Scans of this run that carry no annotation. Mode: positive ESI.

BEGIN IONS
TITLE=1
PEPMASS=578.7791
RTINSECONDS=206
120.0801 52
136.0763 45
141.1023 18
159.0923 16
173.1302 15
201.1220 100
217.1185 55
249.1592 14
283.1459 26
286.1033 13
297.1070 15
298.1457 13
316.1367 12
399.1835 11
END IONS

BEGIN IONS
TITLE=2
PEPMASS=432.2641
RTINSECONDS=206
110.0712 17
120.0786 22
130.0639 17
136.0754 100
137.0783 21
147.1141 22
187.1063 65
215.1000 35
233.0877 17
251.1078 19
260.1960 31
279.0995 25
355.0825 22
378.1670 43
END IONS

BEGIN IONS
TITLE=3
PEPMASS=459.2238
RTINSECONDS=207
116.0704 21
136.0750 19
158.0960 22
164.0699 32
168.0803 22
185.1085 47
197.1276 30
201.1222 36
213.0970 23
215.1380 95
243.1342 26
298.1960 18
314.0836 29
332.0966 100
END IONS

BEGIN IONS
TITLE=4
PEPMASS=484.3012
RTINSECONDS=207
110.0706 31
120.0790 4
156.0764 32
218.1621 4
236.1740 13
264.1675 4
282.1811 26
283.1854 4
354.2010 7
438.2943 21
439.2953 6
448.2784 10
466.2982 4
484.3000 100
END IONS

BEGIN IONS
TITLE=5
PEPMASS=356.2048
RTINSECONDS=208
86.0956 20
110.0703 100
120.0836 12
134.0962 57
135.0999 13
193.1095 22
199.1782 12
201.1226 12
202.1061 33
211.1196 22
216.1216 14
221.1022 20
251.1477 22
348.1658 21
END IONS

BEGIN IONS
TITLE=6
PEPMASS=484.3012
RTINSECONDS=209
110.0716 17
156.0755 24
205.0941 6
207.1129 5
282.1786 8
308.1990 7
354.2019 19
355.2061 6
358.1520 8
402.2780 4
438.2946 26
439.2962 5
466.2906 6
484.3005 100
END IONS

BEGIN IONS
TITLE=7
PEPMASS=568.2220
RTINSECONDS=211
183.1015 4
196.1114 13
197.1174 100
198.1211 15
END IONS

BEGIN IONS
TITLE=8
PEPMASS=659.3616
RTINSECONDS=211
120.0821 14
131.1167 18
136.0709 16
196.1446 20
197.1264 24
214.1516 16
225.1227 53
228.0937 18
229.1534 21
242.1492 100
243.1501 16
326.1490 15
355.2314 15
442.2797 20
END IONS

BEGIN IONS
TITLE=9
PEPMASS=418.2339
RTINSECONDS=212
147.0921 7
180.1006 19
193.0965 60
205.0980 18
207.1121 8
233.0931 8
249.1601 43
250.1647 9
292.2268 65
293.1497 22
294.1557 100
295.1610 15
376.2850 14
418.2342 18
END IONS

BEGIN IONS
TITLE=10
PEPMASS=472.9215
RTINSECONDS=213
110.0715 40
120.0794 51
129.1098 19
144.0856 18
173.1283 100
183.1022 22
187.1049 35
200.1413 18
201.1207 29
235.1059 43
263.1033 20
264.1059 22
309.1257 19
344.1530 18
END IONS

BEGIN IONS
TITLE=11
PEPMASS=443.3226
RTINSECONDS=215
116.0708 12
120.0814 17
128.1050 16
169.0968 10
173.1281 100
185.1676 33
199.1814 17
200.1280 31
201.1246 24
213.1579 14
228.1217 22
245.1814 18
318.1568 26
361.1454 15
END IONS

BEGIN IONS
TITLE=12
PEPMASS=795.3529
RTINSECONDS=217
120.0803 64
121.0855 12
173.1280 40
201.1226 30
216.0976 14
219.1474 100
220.1530 15
231.0965 12
247.1425 53
248.1488 11
262.1151 36
345.1463 14
361.1841 44
695.2899 14
END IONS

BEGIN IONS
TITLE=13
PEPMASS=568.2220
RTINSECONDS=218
196.1106 15
197.1174 100
198.1223 17
END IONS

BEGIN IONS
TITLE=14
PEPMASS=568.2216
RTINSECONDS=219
196.1107 11
197.1178 100
198.1206 14
END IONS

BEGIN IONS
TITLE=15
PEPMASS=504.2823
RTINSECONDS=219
110.0690 13
132.0772 8
144.0799 13
159.0905 41
159.1094 17
182.0953 10
183.1012 100
184.1072 14
187.1113 12
197.1207 10
199.0942 9
301.1554 20
314.1545 7
502.2137 7
END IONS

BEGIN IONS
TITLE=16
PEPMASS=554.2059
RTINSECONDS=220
182.0963 10
183.1016 100
184.1048 15
410.2342 4
END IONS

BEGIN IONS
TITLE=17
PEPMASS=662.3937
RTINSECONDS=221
120.0802 22
157.0953 11
185.0918 18
187.1073 5
215.1379 100
216.1440 10
233.1639 38
234.1675 8
261.1582 46
262.1588 6
302.1719 26
360.2240 6
418.2306 8
447.2564 11
END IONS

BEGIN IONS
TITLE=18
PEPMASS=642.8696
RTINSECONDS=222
136.0764 34
181.0958 62
183.1471 31
187.1445 50
195.0754 46
212.1004 100
251.1136 34
255.1431 60
272.1713 33
278.1118 36
294.1836 43
295.1405 99
312.1911 28
313.1499 52
END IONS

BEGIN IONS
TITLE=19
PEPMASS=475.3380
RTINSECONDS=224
84.0798 17
120.0795 19
130.0848 44
155.1065 13
173.1286 13
189.1211 33
211.1374 18
271.2010 45
275.2012 19
293.2110 100
294.2132 23
311.2200 26
343.2200 48
344.2238 16
END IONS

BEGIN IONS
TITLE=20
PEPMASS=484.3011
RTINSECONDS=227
95.0598 2
110.0714 18
156.0761 24
182.0950 3
183.1019 10
293.2105 2
420.2845 4
436.2797 4
438.2956 31
439.2954 9
440.3070 6
466.2905 6
482.2846 5
484.3005 100
END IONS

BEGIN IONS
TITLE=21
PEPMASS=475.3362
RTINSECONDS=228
120.0795 22
130.0858 74
151.1115 30
173.1195 17
183.1040 17
189.1221 24
211.1304 23
268.1871 16
271.2012 19
293.2111 100
294.2105 21
331.2237 15
343.2236 15
475.3362 19
END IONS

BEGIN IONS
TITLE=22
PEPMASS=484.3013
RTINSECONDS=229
110.0707 19
156.0755 21
157.0786 2
183.1022 7
293.2111 3
420.2848 7
421.2821 2
436.2796 3
438.2952 26
439.2963 6
440.3065 5
466.2911 9
482.2859 7
484.3008 100
END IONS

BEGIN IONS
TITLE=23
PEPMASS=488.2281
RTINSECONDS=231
182.0956 11
183.1018 100
184.1054 13
END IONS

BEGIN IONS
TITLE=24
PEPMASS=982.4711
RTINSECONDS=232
199.1058 18
227.1019 39
229.1172 16
298.1400 15
356.1461 42
357.1490 9
387.1872 12
455.2134 15
473.2230 100
474.2269 28
500.2711 19
694.3162 10
797.4059 48
798.4066 20
END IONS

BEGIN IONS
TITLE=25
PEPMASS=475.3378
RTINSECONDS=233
120.0807 17
130.0856 47
139.1106 15
159.0916 18
189.1235 59
193.1235 18
197.1172 26
211.1309 40
233.1618 14
271.2005 100
275.1987 19
293.2099 81
311.2213 22
343.2231 29
END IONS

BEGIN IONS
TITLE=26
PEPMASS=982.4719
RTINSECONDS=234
199.1082 24
227.1044 44
229.1188 21
247.1304 15
356.1439 56
387.1920 15
455.2224 23
473.2211 100
474.2262 29
500.2668 31
668.3653 14
694.3175 13
797.4058 56
798.4009 17
END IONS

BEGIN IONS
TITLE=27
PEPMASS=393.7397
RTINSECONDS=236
86.0967 6
141.0995 15
153.0630 6
155.1172 22
183.1105 23
184.1127 6
200.1387 100
201.1423 12
209.1637 8
216.0978 10
228.1327 29
229.1358 7
284.1600 6
341.2200 10
END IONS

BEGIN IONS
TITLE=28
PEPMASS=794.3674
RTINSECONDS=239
159.0772 10
173.0920 100
182.0961 11
195.0868 11
269.1259 11
304.1286 12
367.1602 32
367.2058 12
368.1626 20
451.2431 10
551.2483 11
570.2728 16
571.2730 10
717.3350 30
END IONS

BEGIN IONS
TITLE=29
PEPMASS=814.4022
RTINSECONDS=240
110.0698 15
212.1026 25
262.1190 13
276.1005 12
325.1863 14
382.2044 15
501.2871 16
664.3380 17
692.3373 23
693.3400 11
777.4318 23
805.4223 100
806.4238 58
807.4220 14
END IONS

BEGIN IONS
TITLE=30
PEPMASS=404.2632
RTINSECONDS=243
112.1115 13
118.0492 100
120.0831 12
142.1224 27
185.1324 9
198.1529 10
200.1270 10
208.1352 10
211.1391 9
213.1592 9
214.1399 16
293.2107 11
387.2527 14
404.2576 11
END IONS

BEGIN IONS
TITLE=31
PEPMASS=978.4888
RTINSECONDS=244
212.1047 8
216.0977 14
219.1333 11
329.1822 9
347.1913 9
425.1767 11
482.1991 16
664.3389 9
692.3341 33
777.4250 13
805.4216 100
806.4211 58
807.4271 11
978.4927 10
END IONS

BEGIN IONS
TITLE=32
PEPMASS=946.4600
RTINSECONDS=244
169.1331 10
183.1017 25
187.1089 9
197.1162 11
215.0981 15
215.1386 100
216.1382 17
272.1362 10
473.2103 9
575.1964 8
720.2764 9
743.3630 20
744.3831 9
814.3071 8
END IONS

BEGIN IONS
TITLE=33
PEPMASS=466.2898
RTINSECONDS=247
110.0702 34
112.1095 8
137.0479 5
156.0747 30
183.1030 8
197.1183 9
198.1183 6
215.1422 7
225.1959 6
342.1573 11
420.2853 45
421.2737 7
422.2965 22
466.2895 100
END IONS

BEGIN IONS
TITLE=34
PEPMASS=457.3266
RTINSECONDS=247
84.0799 39
130.0849 100
173.1266 30
193.1199 38
197.1165 44
208.1704 26
211.1319 74
226.1754 23
271.1979 50
280.1871 39
293.2066 26
301.2071 24
334.1385 37
343.2225 23
END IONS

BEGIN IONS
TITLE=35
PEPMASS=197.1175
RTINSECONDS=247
153.0684 9
154.0775 20
155.0828 63
156.0869 15
166.0764 35
167.0858 9
168.0889 8
180.0763 5
181.0886 22
182.0945 57
182.1255 5
183.0962 6
195.1042 7
197.1182 100
END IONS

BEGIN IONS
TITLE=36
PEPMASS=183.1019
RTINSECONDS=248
116.0581 5
140.0582 5
141.0673 4
143.0724 5
153.0693 8
154.0739 6
165.0677 22
166.0751 58
167.0756 22
168.0781 11
169.0610 5
180.0792 17
181.0862 65
183.1014 100
END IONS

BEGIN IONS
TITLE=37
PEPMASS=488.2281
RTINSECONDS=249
182.0951 12
183.1018 100
184.1052 11
197.1187 5
END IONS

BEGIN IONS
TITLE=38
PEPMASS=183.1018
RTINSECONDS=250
115.0530 9
116.0600 11
128.0626 7
140.0616 7
152.0598 6
154.0731 10
164.0589 7
165.0718 16
166.0750 99
167.0755 31
168.0791 18
180.0791 19
181.0860 70
183.1013 100
END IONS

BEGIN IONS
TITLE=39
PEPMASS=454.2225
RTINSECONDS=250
110.0715 25
120.0801 15
156.0752 38
157.0791 14
168.0324 40
183.1005 100
269.1028 15
279.1299 13
351.1800 18
352.1950 17
370.2021 16
411.2794 13
451.3229 16
452.3067 29
END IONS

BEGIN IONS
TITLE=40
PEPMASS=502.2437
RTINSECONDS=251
196.1110 13
197.1173 100
198.1206 13
213.1116 3
272.1270 3
END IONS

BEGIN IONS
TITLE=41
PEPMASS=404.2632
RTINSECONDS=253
107.0850 8
118.0490 100
121.1021 9
135.1178 12
147.1162 10
154.1219 7
157.0998 11
159.1159 16
171.1164 9
175.1120 12
177.1287 8
197.1293 18
335.2345 14
353.2438 17
END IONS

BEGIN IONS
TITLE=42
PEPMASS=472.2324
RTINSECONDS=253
182.0952 13
183.1016 100
184.1052 15
453.2948 3
END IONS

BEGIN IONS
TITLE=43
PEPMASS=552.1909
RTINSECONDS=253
156.0767 4
159.1152 3
182.0933 9
183.1020 90
184.1039 16
197.1203 6
262.0529 11
263.0591 100
264.0594 9
272.1257 3
515.3779 3
533.3898 3
534.3169 3
550.3953 3
END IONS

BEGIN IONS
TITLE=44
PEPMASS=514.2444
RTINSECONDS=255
196.1087 2
197.1182 10
210.1267 11
211.1331 100
212.1370 11
END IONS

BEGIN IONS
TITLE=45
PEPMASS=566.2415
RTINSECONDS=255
159.0774 7
194.0937 4
195.1035 16
196.1080 8
197.1178 9
210.1255 15
211.1330 100
212.1376 12
276.0679 4
277.0749 32
337.2518 5
495.3267 5
513.3334 4
563.3553 6
END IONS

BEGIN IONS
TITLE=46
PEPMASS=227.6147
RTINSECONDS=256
116.0474 6
144.0434 5
146.0615 11
165.0688 6
166.0741 23
167.0798 12
169.0957 6
172.0393 17
181.0856 6
182.0942 12
183.1020 100
184.1075 12
199.0739 16
200.0711 5
END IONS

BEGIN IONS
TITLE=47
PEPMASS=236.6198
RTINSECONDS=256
92.0549 5
116.0497 5
144.0435 7
146.0599 4
165.0682 4
166.0753 20
167.0792 7
172.0380 8
180.0801 3
181.0844 8
182.0957 20
183.1018 100
184.1055 20
199.0734 12
END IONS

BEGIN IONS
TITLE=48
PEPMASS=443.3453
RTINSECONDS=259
130.0853 56
183.1020 72
184.1062 17
184.1677 28
196.2063 15
229.1913 100
230.1927 16
240.1954 31
243.2045 78
266.2103 14
329.2423 98
330.2490 17
353.2486 15
371.2578 24
END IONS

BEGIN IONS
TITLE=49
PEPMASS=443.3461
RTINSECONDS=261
84.0807 5
128.1433 3
130.0857 16
142.1576 4
194.1887 5
196.2054 6
211.2151 3
212.2006 17
240.1950 9
257.2213 100
258.2241 15
315.2267 10
443.3497 4
END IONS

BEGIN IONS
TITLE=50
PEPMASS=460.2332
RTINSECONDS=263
174.1108 2
182.0962 5
183.1018 19
184.1062 3
196.1109 14
197.1175 100
198.1205 15
198.1847 3
END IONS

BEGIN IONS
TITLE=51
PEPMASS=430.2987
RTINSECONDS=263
116.0704 65
118.0859 17
142.1599 39
154.1236 19
172.1337 42
240.1960 31
257.2220 100
270.1690 64
287.1971 71
288.2008 20
289.1529 17
293.2062 17
299.1360 22
386.2486 23
END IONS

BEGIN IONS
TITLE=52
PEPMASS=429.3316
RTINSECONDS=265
116.0690 57
154.1215 46
168.0815 23
172.1307 56
183.1052 21
222.0970 19
224.1634 48
226.1783 21
236.1064 18
252.1578 19
257.2219 20
270.1693 59
287.1964 100
429.3297 19
END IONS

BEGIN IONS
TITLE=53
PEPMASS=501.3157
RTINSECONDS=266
84.0806 12
139.1096 13
169.0963 38
173.1152 7
193.1211 11
197.1181 100
198.1215 13
211.1317 20
215.1003 22
293.2120 16
323.1964 7
455.3114 29
456.3129 10
501.3142 20
END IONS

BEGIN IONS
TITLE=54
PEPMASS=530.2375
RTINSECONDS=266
110.0689 3
156.0772 9
182.0965 3
183.1013 32
184.0863 8
197.1184 3
224.1071 13
225.1126 100
226.1155 14
528.3428 15
END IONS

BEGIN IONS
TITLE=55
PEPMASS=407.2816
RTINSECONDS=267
145.1001 29
155.0851 25
157.0990 36
185.1346 37
197.1292 36
211.1460 29
213.1637 33
227.1373 27
243.1345 25
253.1911 31
335.2379 35
353.2481 100
354.2495 36
371.2599 32
END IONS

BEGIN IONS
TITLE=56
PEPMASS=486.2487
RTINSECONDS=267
183.1017 2
196.1112 14
197.1178 100
198.1207 22
END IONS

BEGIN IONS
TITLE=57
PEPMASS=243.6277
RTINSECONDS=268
147.0426 2
155.0828 2
162.0589 3
163.0607 4
166.0769 3
167.0764 2
169.0862 4
181.0862 5
182.0947 24
183.1017 100
184.1051 17
196.1106 6
197.1171 35
198.1214 6
END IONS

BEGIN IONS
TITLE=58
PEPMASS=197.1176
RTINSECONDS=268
153.0693 7
154.0748 17
155.0834 42
156.0854 9
165.0693 3
166.0749 10
167.0809 5
168.0917 5
180.0812 5
181.0865 26
182.0932 47
183.0956 11
195.1017 6
197.1171 100
END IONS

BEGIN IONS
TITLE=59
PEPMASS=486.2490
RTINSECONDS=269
196.1112 14
197.1175 100
198.1208 12
END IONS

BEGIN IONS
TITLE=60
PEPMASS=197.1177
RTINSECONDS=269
77.0383 9
153.0686 13
154.0764 29
155.0829 98
156.0862 8
165.0690 17
166.0739 25
180.0785 10
181.0883 41
182.0927 53
183.1074 8
195.1036 9
195.1862 11
197.1177 100
END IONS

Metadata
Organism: Mus musculus
Mass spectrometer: impact
Sample: method: C18 RP-UHPLC, Bruker Maxis Impact, positive ESI; extract: methanol-water (1:1); health: healthy; material: caecum tissue
Dataset: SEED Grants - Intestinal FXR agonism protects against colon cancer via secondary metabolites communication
